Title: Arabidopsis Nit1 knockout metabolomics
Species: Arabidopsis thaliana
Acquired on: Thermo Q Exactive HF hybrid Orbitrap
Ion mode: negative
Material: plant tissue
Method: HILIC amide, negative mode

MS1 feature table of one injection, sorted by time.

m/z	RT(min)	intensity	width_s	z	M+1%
336.8589	0.02	9.3e5	2	-	-
100.9324	0.12	5.9e5	3	-	-
102.9475	0.12	5.0e5	5	-	-
160.8411	0.14	2.1e6	14	-	-
146.9649	0.18	9.5e5	6	-	-
100.9324	0.18	7.6e5	4	-	-
146.9376	0.21	9.5e5	6	-	-
119.9458	0.22	5.5e5	5	-	-
101.0232	0.26	3.3e5	4	-	-
119.9458	0.28	5.2e5	3	-	-
100.9324	0.30	9.2e5	3	-	-
115.9195	0.30	3.2e5	13	-	-
119.9458	0.31	5.5e5	2	-	-
146.9649	0.32	1.1e6	9	-	-
128.9584	0.32	2.4e5	5	-	-
132.8667	0.36	5.1e5	3	-	-
146.9649	0.37	1.1e6	4	-	-
119.9458	0.37	6.0e5	5	-	-
115.9195	0.37	3.7e5	3	-	-
89.0231	0.37	2.4e5	2	-	-
135.9198	0.37	2.1e5	11	-	-
91.0025	0.39	1.5e6	4	-	-
132.8667	0.40	4.7e5	5	-	-
128.9584	0.40	2.5e5	6	-	-
121.9429	0.40	2.1e5	5	-	-
92.9268	0.41	2.9e5	20	-	-
89.0231	0.41	2.5e5	4	-	-
119.9458	0.42	5.5e5	2	-	-
116.9274	0.43	6.4e5	9	-	-
146.9649	0.46	1.1e6	4	-	-
116.9273	0.46	7.2e5	2	-	-
119.9458	0.46	5.9e5	2	-	-
92.9267	0.46	2.8e5	4	-	-
91.0024	0.47	1.5e6	3	-	-
101.9325	0.51	2.9e5	9	-	-
115.9195	0.55	8.4e5	18	-	-
119.9458	0.55	6.4e5	6	-	-
128.9584	0.55	2.5e5	7	-	-
89.0231	0.55	2.5e5	2	-	-
135.9198	0.55	2.1e5	5	-	-
100.9324	0.56	2.5e6	13	-	-
146.9649	0.56	1.1e6	6	-	-
255.8222	0.56	1.1e6	42	-	-
257.8192	0.56	1.0e6	41	-	-
116.9273	0.56	8.4e5	6	-	-
144.9224	0.56	8.1e5	15	-	-
101.0232	0.56	3.3e5	44	-	-
133.0131	0.56	2.8e5	12	-	-
94.9238	0.56	2.1e5	17	-	-
91.0024	0.57	1.5e6	7	-	-
121.9429	0.59	2.1e5	3	-	-
100.9324	0.59	2.5e6	4	-	-
146.9649	0.59	1.2e6	5	-	-
116.9273	0.59	9.0e5	7	-	-
119.9458	0.59	5.9e5	3	-	-
128.9584	0.62	2.4e5	7	-	-
94.9238	0.63	2.2e5	2	-	-
160.8411	0.64	9.3e5	12	-	-
132.8667	0.64	4.1e5	5	-	-
101.9325	0.64	3.0e5	3	1	7
89.0231	0.64	2.3e5	3	-	-
144.9224	0.65	7.9e5	3	-	-
259.8162	0.65	3.6e5	42	-	-
162.9390	0.65	3.5e5	36	-	-
91.0024	0.66	1.5e6	6	-	-
132.8667	0.70	4.0e5	3	-	-
146.9649	0.71	1.2e6	2	-	-
116.9273	0.71	8.1e5	2	-	-
162.9390	0.72	3.3e5	6	-	-
89.0232	0.72	2.6e5	10	-	-
135.9198	0.72	2.5e5	9	-	-
121.9429	0.72	2.2e5	8	-	-
100.9324	0.73	2.3e6	5	-	-
119.9458	0.73	6.8e5	10	-	-
165.0196	0.73	5.3e5	2	1	9
92.9267	0.73	3.4e5	16	-	-
237.0165	0.73	3.3e5	2	-	-
128.9584	0.73	2.9e5	3	-	-
144.9637	0.73	2.7e5	2	-	-
226.9961	0.74	2.7e5	39	-	-
116.0242	0.74	2.1e5	1	-	-
169.0147	0.74	2.1e5	2	-	-
141.0196	0.74	1.6e6	2	1	8
118.0035	0.74	1.4e6	3	1	6
161.0096	0.74	1.2e6	3	1	6
239.0321	0.74	3.0e5	3	1	13
133.0131	0.74	2.9e5	8	-	-
169.8331	0.74	2.2e5	26	-	-
90.0084	0.75	1.8e6	2	-	-
109.9984	0.76	9.7e5	2	-	-
116.0242	0.76	4.9e5	2	1	6
222.0417	0.76	2.2e5	3	1	19
144.0193	0.78	4.0e5	3	-	-
108.9854	0.78	2.1e5	2	-	-
197.8073	0.79	2.0e6	6	1	2
195.8103	0.79	1.6e6	9	-	-
273.9918	0.79	4.6e5	3	-	-
117.0196	0.79	3.6e5	2	-	-
153.8676	0.79	3.4e5	26	-	-
121.0032	0.79	3.3e5	2	-	-
100.9269	0.79	2.3e5	3	-	-
155.8646	0.79	2.2e5	24	-	-
198.9048	0.79	3.0e6	2	-	-
245.9602	0.79	2.8e6	3	1	3
215.9315	0.79	2.5e6	2	-	-
200.9019	0.79	2.1e6	2	-	-
217.9286	0.79	1.5e6	2	-	-
271.9947	0.79	7.0e5	3	-	-
202.8989	0.79	3.1e5	2	-	-
100.9637	0.79	3.0e5	2	-	-
102.9491	0.79	2.7e5	2	-	-
219.9257	0.79	2.4e5	2	-	-
82.9528	0.79	2.1e5	3	-	-
220.8870	0.80	2.4e6	3	-	-
91.0024	0.80	1.7e6	22	-	-
222.8840	0.80	1.6e6	3	-	-
118.0147	0.80	4.8e5	2	-	-
198.8737	0.80	4.4e5	3	-	-
224.8812	0.80	2.6e5	3	-	-
489.2780	0.80	2.6e5	3	-	-
236.8611	0.81	1.4e6	4	-	-
238.8583	0.81	9.6e5	4	-	-
132.0192	0.82	1.9e6	2	1	6
112.9980	0.82	4.5e5	1	-	-
199.9000	0.82	2.6e5	2	-	-
163.9473	0.82	1.5e6	2	-	-
183.9259	0.82	5.9e5	2	-	-
112.9981	0.82	4.9e5	2	-	-
128.9640	0.83	5.8e5	2	-	-
146.0350	0.84	2.5e5	2	-	-
274.9548	0.84	2.1e5	2	-	-
215.0193	0.85	5.9e5	2	1	8
168.0195	0.85	3.4e5	2	1	9
85.9983	0.85	3.0e5	2	-	-
100.9503	0.86	2.2e5	3	-	-
221.9048	0.86	2.1e5	2	-	-
250.9359	0.87	2.3e5	2	-	-
160.8411	0.88	7.8e5	3	-	-
115.9195	0.88	7.0e5	12	-	-
239.0595	0.89	4.8e5	3	-	-
162.8382	0.90	7.7e5	14	1	3
119.9458	0.90	5.7e5	2	-	-
101.9325	0.90	2.7e5	8	-	-
146.9649	0.90	9.7e5	8	-	-
160.8411	0.90	8.4e5	2	-	-
165.0399	0.90	4.4e5	4	-	-
153.9361	0.90	2.1e5	2	-	-
272.0050	0.91	9.8e5	3	1	8
65.0131	0.91	7.7e5	2	-	-
109.9984	0.91	2.6e5	2	-	-
135.9198	0.91	2.3e5	14	-	-
458.1031	0.92	5.1e5	2	1	25
313.0786	0.92	3.9e5	2	-	-
93.0084	0.92	2.9e5	3	-	-
473.2828	0.92	2.8e5	3	-	-
147.0301	0.93	2.6e5	3	-	-
130.0399	0.94	2.3e6	3	1	7
118.0399	0.94	1.1e6	2	1	6
116.0242	0.94	1.1e6	2	-	-
144.0557	0.94	7.0e5	3	-	-
142.0400	0.94	4.9e5	2	-	-
130.9974	0.94	4.9e5	2	-	-
140.0243	0.94	4.1e5	3	-	-
156.0558	0.94	2.8e5	2	-	-
117.0446	0.94	2.3e5	5	-	-
115.0290	0.94	2.1e5	2	-	-
100.9324	0.95	2.3e6	14	-	-
239.0595	0.95	2.2e6	3	-	-
164.0456	0.95	2.1e6	2	1	7
239.1287	0.95	1.2e6	3	1	15
132.8667	0.95	6.1e5	3	-	-
223.0280	0.95	4.8e5	3	-	-
92.9268	0.95	3.2e5	13	-	-
133.0131	0.95	3.1e5	15	-	-
128.9584	0.95	2.9e5	7	-	-
240.0582	0.95	2.8e5	3	-	-
225.9669	0.95	2.7e5	2	-	-
257.0429	0.95	2.2e5	2	-	-
187.9411	0.95	2.1e5	14	-	-
255.8222	0.95	9.6e5	13	-	-
160.8411	0.95	8.2e5	7	1	3
130.9975	0.95	5.0e5	5	1	5
134.8640	0.95	4.1e5	13	-	-
121.0396	0.96	1.9e6	2	1	7
155.0605	0.96	9.3e5	2	1	10
257.8192	0.96	9.0e5	14	-	-
144.9224	0.96	7.1e5	13	-	-
226.9961	0.96	3.4e5	10	1	8
89.0231	0.96	2.6e5	6	-	-
164.8352	0.96	2.3e5	14	-	-
231.9314	0.97	7.2e5	20	-	-
252.1241	0.97	4.4e5	2	-	-
393.2780	0.97	2.3e5	2	1	20
169.0399	0.98	1.1e6	2	-	-
132.0556	0.98	3.3e5	2	-	-
339.2000	0.98	3.1e5	5	1	23
146.9649	0.99	7.6e5	5	-	-
321.2105	0.99	5.0e5	2	1	20
159.0554	0.99	3.8e5	2	-	-
163.9073	0.99	2.4e5	2	-	-
